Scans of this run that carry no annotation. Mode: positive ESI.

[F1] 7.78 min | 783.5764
780.4969 59
591.4016 38
590.4050 66
415.3000 51
414.2692 121
413.2669 547
395.3040 54
394.3008 170
393.2986 999
311.2918 40
303.1781 34
302.1443 21
301.1394 32
189.0153 27
184.0743 53
173.0431 88

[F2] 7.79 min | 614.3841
572.2432 189
571.2357 360
570.2480 183
569.2411 999
457.1198 444
344.9888 377
337.0237 290
249.0414 192
240.9633 162
214.9867 447
204.0007 299
196.9737 224
186.9907 325
168.9803 196
167.0328 245
167.0044 210
149.0239 310
113.1327 393

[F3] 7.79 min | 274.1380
269.8759 488
237.9992 883
216.9783 256
215.9942 999
166.9798 953
134.9765 743
99.0775 651

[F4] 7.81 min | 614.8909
612.4016 999
611.8762 500
611.3871 473
601.8565 539
569.2335 500
542.3573 828
527.9764 539
459.1122 447
444.3842 447
371.1026 539
317.2650 447
272.2036 500
251.1908 605
229.1385 513
204.9798 473
200.1466 631
163.1080 552
97.1001 618

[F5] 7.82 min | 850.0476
850.0468 146
809.0025 128
808.0031 999
676.9887 42
675.9811 77
655.9883 47
583.9678 38
563.9641 48
451.9522 33
431.9437 43
319.9326 52
317.9400 40
299.9279 77
246.9225 73
245.9350 49
243.9418 32
227.9301 40
183.9548 37

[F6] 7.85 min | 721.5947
721.5956 999
718.5156 19
663.5125 9
661.4730 6
312.2950 10
311.2826 8
309.2969 15
308.2967 34
293.2507 6
284.2788 14
263.8209 6
254.1434 9
227.1455 6
178.1080 7
162.0915 6
117.0871 9
115.0755 6
89.0627 6

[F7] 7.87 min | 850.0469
850.0435 76
846.5577 28
809.0117 204
808.0021 999
677.0049 27
675.9776 139
563.9550 47
461.9951 28
431.9541 60
371.1041 36
311.2920 29
245.9394 103
244.9269 26
234.9648 40
232.9205 41
227.9265 40
109.1016 32
87.0454 49

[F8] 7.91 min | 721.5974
721.5958 999
719.5389 8
719.4556 9
620.3213 5
313.2726 5
311.2900 15
309.3025 7
308.2940 35
299.2547 6
284.2665 9
255.1625 5
83.0874 5

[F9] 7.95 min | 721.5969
721.5962 999
719.5040 7
312.3018 5
308.2969 26
284.2700 5
87.0445 8

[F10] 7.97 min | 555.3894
555.3859 999
553.4109 132
553.3655 112
552.6463 168
437.7573 87
410.6681 78
299.0656 87
277.2261 107
245.2330 112
221.0500 152
210.1213 74
184.8878 92
173.0767 99
127.1500 157
109.1027 90
105.0441 72
101.0813 119
89.0595 78

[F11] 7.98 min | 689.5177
689.5169 999
687.6606 31
687.4651 52
632.4407 34
545.4564 28
487.3398 30
471.1943 25
390.2642 26
378.3119 26
355.0698 27
282.2827 73
214.1428 28
205.0161 30
193.0525 30
182.0903 26
99.0689 34
87.0497 30
75.0445 25

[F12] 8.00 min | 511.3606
511.3575 999
509.3807 54
473.4338 30
311.2901 34
292.1101 27
283.2648 47
261.1862 28
256.2683 30
218.0195 27
204.1515 34
142.0293 33
133.0914 28
117.0904 118
108.0844 33
99.1207 30
99.0820 37
97.1032 32
95.0841 30

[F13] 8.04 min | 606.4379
606.4362 999
603.3978 77
487.3813 49
435.2997 44
434.2986 205
323.3073 46
323.1713 76
322.1662 511
322.1089 45
311.2916 47
276.1595 115
234.1490 44
192.0703 54
188.0751 62
175.1331 44
175.1066 66
159.1237 50
143.0878 50

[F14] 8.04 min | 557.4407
557.4379 999
555.3918 68
554.3688 32
537.5255 26
523.4427 30
365.2879 44
311.2873 30
295.2204 34
291.2355 25
282.2964 49
232.1075 31
205.0907 25
203.0891 44
197.1328 48
191.0326 30
187.0227 28
147.1112 28
133.1029 27

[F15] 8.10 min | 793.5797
791.5242 59
291.2173 77
233.1748 360
204.1545 96
176.1352 66
175.1337 857
173.1200 50
159.1406 41
146.1104 47
137.1067 44
135.1021 48
118.0942 47
117.0913 999
115.0747 97
108.0838 52
101.0948 50
99.0795 68
87.0429 51

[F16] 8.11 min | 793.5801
791.5325 37
349.2575 74
291.2152 94
233.1756 237
204.1552 98
184.0719 52
176.1374 52
175.1333 827
159.1367 38
157.1208 83
146.1118 127
137.1077 47
135.1034 45
118.0940 106
117.0906 999
115.0771 144
108.0858 81
99.0802 104

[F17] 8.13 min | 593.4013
593.4016 999
591.8983 75
591.4002 319
590.9040 96
590.4034 146
311.2954 71
310.3088 49
251.0451 52
213.0747 43
204.9969 26
195.0653 42
175.1391 36
167.0705 27
139.0732 47
134.9586 45
121.0638 48
117.0910 43
95.0854 48

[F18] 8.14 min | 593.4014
593.4032 999
591.8840 35
591.3918 412
590.9117 196
590.4050 141
589.9263 34
533.3747 44
422.2592 37
339.0947 50
311.2964 112
310.3079 59
297.0611 33
295.0634 39
251.0400 33
167.0680 33
149.0575 48
121.0664 39
111.1180 34

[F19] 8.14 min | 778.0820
778.0743 39
776.5587 384
775.5502 999
774.5134 298
736.0414 141
715.4917 35
694.9850 35
693.9911 270
602.3684 43
561.9749 62
371.1021 40
288.1610 48
260.1625 43
246.9246 41
233.1745 53
215.1627 38
184.0736 46
87.0430 98

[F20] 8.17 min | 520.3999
520.4002 999
408.2739 102
311.3020 37
296.1480 80
278.1411 126
251.1445 55
250.1415 360
235.0674 25
232.1312 96
209.1167 33
203.8595 25
192.1163 31
191.1064 113
177.0965 44
163.1118 59
149.0974 101
122.0600 25
98.9840 45

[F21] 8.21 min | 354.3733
354.3755 999
352.3647 232
351.8263 72
338.3511 65
338.2845 65
322.1003 63
285.2958 118
284.2855 237
282.0406 80
269.2761 85
230.9800 74
198.1939 107
169.0894 107
149.1118 76
134.9784 96
133.9736 94
115.9638 92
114.1297 85

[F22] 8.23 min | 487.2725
487.2729 730
480.7564 225
480.2642 221
479.7608 393
368.1281 198
354.1344 330
353.1240 244
336.1321 311
332.0937 168
288.1004 202
280.0711 177
262.0492 172
259.1684 212
219.1747 999
203.1419 606
163.1144 288
147.0812 200
133.1028 212

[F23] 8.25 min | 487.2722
487.2702 377
481.2532 166
480.7639 534
480.2628 407
479.7625 674
332.0952 244
320.0914 164
319.1251 201
278.0789 221
264.0421 176
262.0528 264
259.1666 340
222.0233 174
220.1785 260
219.1741 999
203.1464 620
169.0479 145
161.0967 197

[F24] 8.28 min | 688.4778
688.4776 999
686.4617 177
629.4656 41
628.4525 96
576.3621 39
517.3298 43
516.3285 107
404.2045 61
309.1507 41
308.1496 37
280.1502 31
262.1418 71
251.0930 26
244.1337 39
234.1498 27
216.1382 24
175.1330 31
81.0316 35

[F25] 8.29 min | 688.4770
688.4763 999
686.4562 136
685.4415 51
632.4584 28
630.4556 29
629.4550 31
628.4571 58
517.3549 32
516.3298 153
464.2421 43
432.3165 33
414.3038 39
404.2078 49
308.1499 29
280.1526 73
262.1474 56
216.1374 40
87.0453 50

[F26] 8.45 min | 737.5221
735.4580 138
734.5104 152
429.2863 144
371.2378 115
273.2101 112
235.1587 170
233.1748 152
216.1672 126
215.1657 349
206.1424 351
177.1187 420
175.1347 192
158.1250 90
157.1228 999
117.0908 409
115.0737 172
99.0797 410
81.0301 697

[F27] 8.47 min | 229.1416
229.1402 999
155.9737 58
151.0720 51
132.9624 65
130.0838 50
127.1157 65
125.0949 39
120.9804 36
119.9771 39
113.0966 53
97.0998 41

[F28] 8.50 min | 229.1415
229.1423 999
200.9759 63
189.1213 50
187.0976 77
174.1053 50
172.1129 52
160.1006 61
148.0858 94
147.1210 67
137.0955 61
129.0556 119
128.9635 38
121.9716 42
119.0788 57
115.9625 73
97.0995 59
81.0685 77

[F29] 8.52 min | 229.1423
229.1426 999
214.9844 92
210.1541 62
204.9727 95
193.1599 142
186.1875 70
181.9793 115
176.1572 130
175.1524 85
163.9687 57
155.1063 75
147.1142 60
119.9780 65
95.0874 115

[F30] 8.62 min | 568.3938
568.3907 999
565.5746 133
559.2203 82
427.1523 115
317.1932 100
312.2906 144
311.2922 726
310.3103 178
299.3094 115
295.1806 98
284.2937 113
282.2856 198
253.0342 139
251.0403 107
237.0457 90
209.0134 157
134.9589 102
117.0911 110

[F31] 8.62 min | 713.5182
713.5196 999
695.3077 38
637.4686 35
536.5024 49
409.2262 35
387.0629 37
281.1243 40
271.1751 40
261.1513 36
228.2045 53
173.1450 39
150.0536 35
135.1115 34
119.0919 48
117.0916 45
107.0892 37
87.0422 51
86.0598 37

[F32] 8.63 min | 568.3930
568.3933 492
565.5676 123
327.3341 235
323.1049 82
311.2962 999
310.3091 218
309.3215 120
295.0650 100
284.2987 100
282.2856 254
253.0383 107
251.0457 172
209.0104 100
207.0152 155
205.0027 174
181.0015 139
178.9968 109
162.9851 232

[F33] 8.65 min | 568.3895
568.3931 999
565.5547 82
458.3236 94
341.0919 88
339.1991 83
312.2943 155
311.2946 641
310.3113 179
299.3092 90
294.1804 82
283.2842 96
282.2880 146
279.0493 104
253.0331 97
251.0454 135
164.9199 96
160.9707 83
136.9755 80

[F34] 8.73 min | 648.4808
648.4900 999
646.5104 274
645.5036 195
536.3637 120
462.2838 82
416.2889 84
407.2298 98
378.2282 247
322.1657 115
304.1515 87
286.1482 157
258.1518 93
254.9583 118
240.1382 100
217.1263 114
190.1216 149
161.0879 104
133.9722 87

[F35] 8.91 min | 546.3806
546.3797 826
543.3900 138
518.2310 115
508.5076 112
383.1256 141
312.3058 236
312.2464 130
311.2963 999
253.0414 155
251.0418 227
207.0145 147
205.0033 121
181.0008 248
178.9857 199
175.1336 101
146.9962 107
133.0998 248
95.0842 109

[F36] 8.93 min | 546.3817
546.3740 999
544.8785 188
470.5004 135
458.3404 137
427.1448 184
413.7522 177
316.1867 179
312.2984 205
311.2950 711
295.0632 123
294.1773 207
251.0407 216
207.0123 177
204.9996 137
184.0560 132
148.9707 146
134.9581 177
131.9702 118

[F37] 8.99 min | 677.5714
677.5725 999
675.5045 40
675.4562 48
631.3978 45
577.5265 39
538.5062 45
532.0243 28
491.4140 25
439.3378 27
311.2924 28
282.2817 25
273.0125 25
233.1736 49
226.0624 23
206.1382 27
152.9968 35
119.0827 27
108.0844 26

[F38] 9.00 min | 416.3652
416.3656 999
414.3728 41
414.3362 40
207.1794 39
205.1234 49
191.1115 80
177.0892 137
176.0811 48
169.0987 38
163.1176 42
152.0759 50
151.0758 944
150.0667 98
137.0597 63
122.0714 97
119.0877 56
95.0837 68
83.0147 37

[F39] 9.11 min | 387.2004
387.1984 999
385.3678 165
385.2931 176
385.2416 61
370.3079 80
341.1923 203
340.7931 119
340.3522 80
319.8307 126
304.2744 100
302.8297 126
288.2794 149
247.1974 103
243.1814 88
223.0667 180
160.9577 188
133.0984 161
109.0645 134

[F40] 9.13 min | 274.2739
274.2773 999
256.2690 69
212.2422 64
189.0899 102
150.0972 84
109.1029 97
109.0753 82

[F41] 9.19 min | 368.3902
368.3874 999
355.0706 20
352.3182 35
324.3306 26
284.2998 51
284.1414 28
214.2110 37
196.0415 42
191.0262 34
187.1344 35
160.9743 32
135.1201 31
130.1219 47
127.0352 26
122.9689 32
100.0736 59
88.0775 120

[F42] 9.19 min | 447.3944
447.3979 37
445.3846 45
445.2449 999
445.1953 71
444.3412 74
401.3480 130
323.1131 45
266.1916 132
265.1967 122
229.1355 92
177.0912 37
165.0861 111
127.1490 61
115.0744 98
85.0999 349
82.9873 412

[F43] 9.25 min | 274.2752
274.2767 999
219.0484 98
185.9938 53
134.0936 98

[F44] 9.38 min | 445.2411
445.2388 999
443.3331 313
443.2336 92
442.3839 47
428.3463 77
399.2301 98
320.1579 95
281.0573 83
249.1152 86
166.1670 127
85.1018 106
82.9880 95

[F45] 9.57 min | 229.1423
229.1440 999
145.0873 158
133.9746 186
119.9738 93
107.0616 124
83.0871 99

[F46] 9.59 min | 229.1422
229.1421 999
211.1303 115
185.0955 109
163.9629 82
161.1003 85
134.9623 88
134.0693 106
129.9717 79
121.0981 85
120.9697 91
119.9740 51
97.1020 112

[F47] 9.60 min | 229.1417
229.1402 999
212.1709 181
211.1762 96
193.1581 112
120.9061 46
118.9651 73
93.0695 59

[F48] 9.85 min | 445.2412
445.2420 999
443.3336 119
443.2947 297
400.2366 213
399.2297 381
391.2060 129
361.6867 252
353.2174 94
298.2094 124
250.9731 109
247.3033 129
239.1615 203
163.0632 134
145.0164 124
115.0852 203

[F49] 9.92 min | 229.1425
229.1422 999
200.1262 74
200.0314 45
189.1028 158
170.0802 42
169.1632 54
145.9512 83
144.0694 119
109.0959 48
95.0877 89

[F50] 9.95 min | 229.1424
229.1433 999
199.1230 127
163.0327 127
158.9563 118
152.1095 80
141.0898 99
121.9329 48
119.9721 185
118.9666 102
107.0577 121

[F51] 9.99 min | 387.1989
387.1971 999
385.2844 230
385.2562 441
356.0975 100
343.2030 74
341.1682 67
320.8890 67
259.0833 74
207.0285 107
199.0032 144
190.8975 84
184.8850 137
173.1538 94
168.0745 117
158.9624 140
97.0654 114
80.9469 200

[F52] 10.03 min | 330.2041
328.2551 55
272.1537 66
231.1230 135
230.1437 172
214.1238 53
208.1252 129
207.1246 835
189.1193 78
184.8862 62
166.1101 125
165.1107 168
148.0945 86
124.0858 999
107.0565 55
88.0480 70
87.0457 70
84.0549 53
82.9431 74

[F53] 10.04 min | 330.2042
276.8773 32
273.1597 35
272.1499 62
237.8771 46
231.1246 67
230.1396 241
214.0892 29
207.1240 999
207.0175 28
189.1156 104
168.8721 27
166.1166 71
165.1126 318
148.0848 79
125.0751 34
124.0861 830
107.0594 38
83.0666 29

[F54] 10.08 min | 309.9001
309.9023 173
294.9220 209
288.8800 232
286.8820 999
285.8851 184
284.8841 858
276.8763 334
268.8736 260
262.8791 357
260.8907 277
244.8894 275
230.8786 238
228.8770 368
218.8659 178
204.8940 207
168.8933 198
167.8844 195
116.9719 255

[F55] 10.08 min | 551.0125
537.5032 202
536.9995 721
527.9895 433
526.9942 243
431.9247 193
431.4965 190
247.9348 341
246.9190 319
245.9423 294
212.9163 272
206.8730 225
153.9811 199
151.9911 266
135.9704 310
133.9736 490
117.9601 262
115.9620 999
95.0092 696

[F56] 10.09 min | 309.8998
303.8787 270
288.8761 460
286.8835 999
285.8781 476
284.8829 490
268.8710 356
264.9193 210
262.8802 270
244.8910 273
228.8835 180
226.8752 263
218.8700 193
206.8815 233
204.8834 190
199.8928 273
190.9103 213
186.8857 270
84.9608 463

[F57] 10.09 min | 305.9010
284.8852 512
282.8858 999
281.8712 389
273.8959 442
260.8946 291
258.8862 454
255.8795 328
244.8885 291
243.9394 237
239.8824 270
226.8971 639
222.8920 221
204.8819 270
190.8756 225
180.8910 270
168.8963 352
164.8986 303
113.8663 221

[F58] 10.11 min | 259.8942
259.8960 844
254.8896 206
253.9045 225
249.9188 408
236.8794 492
235.8961 431
233.9171 206
231.9041 225
228.8882 188
226.8941 999
209.0717 197
208.8866 774
190.8699 202
190.8442 239
177.9901 258
176.8996 202
124.0877 216
84.0419 192

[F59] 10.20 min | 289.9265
284.8791 100
282.8834 244
265.9252 65
250.9672 64
245.9674 301
243.9726 77
227.9581 260
218.8766 86
215.9066 80
183.9281 71
180.8861 70
151.9814 61
133.9707 999
131.9728 139
115.9586 829
114.9652 62
113.9595 141
74.9352 67

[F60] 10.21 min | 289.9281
250.9708 145
250.9104 128
245.9672 602
243.9711 254
227.9550 455
226.8909 197
220.9091 173
215.9041 115
203.0450 113
180.8902 137
166.1048 195
156.9822 132
151.9789 336
148.9767 141
133.9699 999
131.9745 375
115.9606 949
113.9680 117

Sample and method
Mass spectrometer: maXis
Run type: blank
Method: RP C18 LC-MS/MS positive, maXis qTOF
Title: AMG 500 antibiotics 09222016
